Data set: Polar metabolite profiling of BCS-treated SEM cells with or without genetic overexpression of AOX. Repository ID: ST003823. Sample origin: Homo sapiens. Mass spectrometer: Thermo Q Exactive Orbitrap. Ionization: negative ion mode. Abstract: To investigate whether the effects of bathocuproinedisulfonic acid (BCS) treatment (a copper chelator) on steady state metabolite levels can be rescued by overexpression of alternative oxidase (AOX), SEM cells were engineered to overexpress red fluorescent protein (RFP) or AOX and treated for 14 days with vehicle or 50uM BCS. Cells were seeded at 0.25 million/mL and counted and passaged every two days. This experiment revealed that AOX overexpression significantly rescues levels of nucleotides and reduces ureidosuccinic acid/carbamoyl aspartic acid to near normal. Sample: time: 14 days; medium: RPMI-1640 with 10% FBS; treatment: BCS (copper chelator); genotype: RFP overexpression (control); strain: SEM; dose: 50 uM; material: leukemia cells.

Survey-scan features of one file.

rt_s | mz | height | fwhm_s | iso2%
417 | 121.029 | 1.1e6 | 8 | -
417 | 135.045 | 8.0e4 | 20 | -
417 | 108.003 | 7.6e4 | 11 | -
417 | 103.004 | 7.1e4 | 29 | -
417 | 112.999 | 6.3e4 | 14 | -
417 | 138.015 | 5.9e4 | 11 | -
418 | 112.988 | 6.3e5 | 12 | -
418 | 146.025 | 9.8e4 | 94 | -
418 | 124.988 | 7.9e4 | 33 | -
418 | 133.014 | 5.6e4 | 18 | -
418 | 693.027 | 5.6e4 | 27 | -
420 | 394.912 | 1.6e5 | 5 | -
420 | 395.020 | 1.6e5 | 6 | -
420 | 398.958 | 1.1e5 | 13 | -
420 | 364.052 | 1.5e5 | 18 | -
420 | 228.993 | 1.1e5 | 22 | -
420 | 208.986 | 8.6e4 | 33 | -
420 | 207.023 | 7.0e4 | 33 | -
420 | 138.015 | 6.0e4 | 6 | -
421 | 116.072 | 2.6e5 | 6 | -
421 | 118.030 | 8.0e4 | 18 | -
421 | 100.004 | 7.3e4 | 17 | -
423 | 347.026 | 5.8e5 | 18 | -
423 | 365.036 | 1.1e6 | 23 | -
423 | 121.029 | 1.0e6 | 8 | -
423 | 115.040 | 4.0e5 | 141 | -
423 | 356.999 | 2.7e5 | 27 | -
423 | 144.002 | 1.1e5 | 41 | -
423 | 174.993 | 7.9e4 | 12 | -
423 | 108.003 | 7.9e4 | 8 | -
423 | 173.001 | 6.1e4 | 14 | -
424 | 143.108 | 8.6e5 | 26 | -
424 | 174.012 | 5.3e5 | 32 | -
424 | 348.029 | 1.0e5 | 16 | -
424 | 132.982 | 8.1e4 | 21 | -
424 | 199.098 | 7.8e4 | 36 | -
424 | 203.023 | 7.4e4 | 14 | -
424 | 200.174 | 6.4e4 | 33 | -
426 | 355.052 | 3.5e5 | 6 | -
426 | 337.041 | 1.3e5 | 5 | -
426 | 122.085 | 6.9e5 | 6 | -
426 | 320.062 | 6.8e5 | 6 | -
426 | 302.052 | 5.1e5 | 6 | -
426 | 141.017 | 1.3e5 | 24 | -
426 | 175.013 | 1.2e5 | 23 | -
426 | 319.078 | 6.2e4 | 4 | -
427 | 189.004 | 5.3e5 | 38 | -
427 | 201.025 | 4.9e5 | 24 | -
427 | 338.073 | 1.5e5 | 4 | -
427 | 722.999 | 1.1e5 | 6 | -
427 | 185.987 | 7.5e4 | 5 | -
427 | 221.082 | 6.4e4 | 5 | -
429 | 442.969 | 5.9e4 | 7 | -
429 | 331.042 | 5.9e4 | 5 | -
429 | 752.977 | 1.1e6 | 9 | 24
429 | 249.061 | 1.1e6 | 9 | -
429 | 730.992 | 1.0e6 | 6 | 19
429 | 340.991 | 8.4e5 | 6 | -
429 | 349.053 | 7.1e5 | 6 | -
429 | 386.973 | 4.8e5 | 9 | -
429 | 323.062 | 4.3e5 | 12 | -
429 | 774.958 | 3.4e5 | 7 | -
429 | 557.019 | 3.1e5 | 9 | -
429 | 291.008 | 3.0e5 | 7 | -
429 | 129.056 | 2.8e5 | 91 | -
429 | 141.019 | 2.8e5 | 27 | -
429 | 189.041 | 2.4e5 | 10 | -
429 | 555.003 | 2.3e5 | 6 | -
429 | 439.045 | 2.2e5 | 6 | -
429 | 744.988 | 2.1e5 | 6 | -
429 | 595.975 | 1.9e5 | 6 | -
429 | 256.046 | 1.8e5 | 8 | -
429 | 114.020 | 1.8e5 | 13 | -
429 | 151.051 | 1.8e5 | 12 | -
429 | 134.049 | 1.7e5 | 9 | -
429 | 137.024 | 1.6e5 | 27 | -
429 | 333.045 | 1.5e5 | 4 | -
429 | 109.041 | 1.5e5 | 12 | -
429 | 782.949 | 1.5e5 | 9 | -
429 | 389.014 | 1.4e5 | 6 | -
429 | 639.074 | 1.2e5 | 7 | -
429 | 183.077 | 1.2e5 | 10 | -
429 | 258.062 | 1.2e5 | 10 | -
429 | 153.990 | 1.1e5 | 6 | -
429 | 135.056 | 1.1e5 | 10 | -
429 | 127.040 | 1.0e5 | 26 | -
429 | 72.993 | 1.0e5 | 24 | -
429 | 288.975 | 9.7e4 | 9 | -
429 | 143.035 | 9.3e4 | 4 | -
429 | 161.046 | 9.2e4 | 9 | -
429 | 247.046 | 8.3e4 | 9 | -
429 | 449.066 | 7.6e4 | 3 | -
429 | 465.100 | 7.4e4 | 12 | -
429 | 117.075 | 7.3e4 | 10 | -
429 | 539.007 | 7.2e4 | 4 | -
429 | 576.079 | 7.1e4 | 7 | -
429 | 523.021 | 6.0e4 | 4 | -
429 | 351.959 | 5.8e4 | 5 | -
429 | 429.051 | 5.8e4 | 55 | -
430 | 231.051 | 2.8e5 | 10 | -
